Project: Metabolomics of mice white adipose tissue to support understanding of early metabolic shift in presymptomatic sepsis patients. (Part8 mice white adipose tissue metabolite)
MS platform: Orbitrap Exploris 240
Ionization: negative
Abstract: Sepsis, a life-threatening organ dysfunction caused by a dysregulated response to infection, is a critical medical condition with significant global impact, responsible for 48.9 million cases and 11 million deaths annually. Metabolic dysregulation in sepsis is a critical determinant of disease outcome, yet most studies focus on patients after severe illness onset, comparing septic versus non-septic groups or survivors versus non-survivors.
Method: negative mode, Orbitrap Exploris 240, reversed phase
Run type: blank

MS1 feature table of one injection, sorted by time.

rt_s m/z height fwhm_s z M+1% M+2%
819 141.936 4.5e4 50 - - -
819 228.897 4.1e4 19 - - -
819 306.925 3.8e4 7 - - -
820 357.922 4.4e4 31 - - -
820 187.889 4.0e4 15 - - -
820 159.887 3.9e4 64 - - -
820 403.849 3.0e4 13 - - -
821 219.951 1.1e5 16 - - -
821 102.934 7.6e4 5 - - -
821 250.884 3.6e4 16 - - -
821 131.944 2.8e4 9 - - -
821 293.178 2.6e4 13 - - -
821 417.848 4.2e4 16 - - -
821 155.897 4.1e4 59 - - -
821 276.896 4.0e4 15 - - -
821 384.936 3.4e4 9 - - -
821 203.074 3.3e4 16 - - -
821 201.866 3.1e4 6 - - -
821 535.807 2.7e4 4 - - -
822 263.866 4.9e4 36 - - -
822 146.884 3.6e4 24 - - -
822 237.959 3.4e4 10 - - -
822 748.724 4.3e4 26 - - -
822 756.741 3.7e4 14 - - -
822 414.851 3.4e4 7 - - -
822 482.811 3.0e4 14 - - -
823 223.951 5.1e4 104 - - -
823 178.904 3.5e4 10 - - -
823 231.939 3.1e4 10 - - -
823 507.876 2.6e4 5 - - -
823 394.818 2.6e4 10 - - -
824 102.934 9.5e4 9 - - -
824 450.842 3.6e4 17 - - -
824 214.926 3.3e4 5 - - -
825 468.816 5.2e4 50 - - -
825 147.935 3.9e4 20 - - -
825 164.836 3.5e4 41 - - -
825 348.839 3.5e4 8 - - -
825 630.765 2.9e4 7 - - -
825 137.896 2.8e4 9 - - -
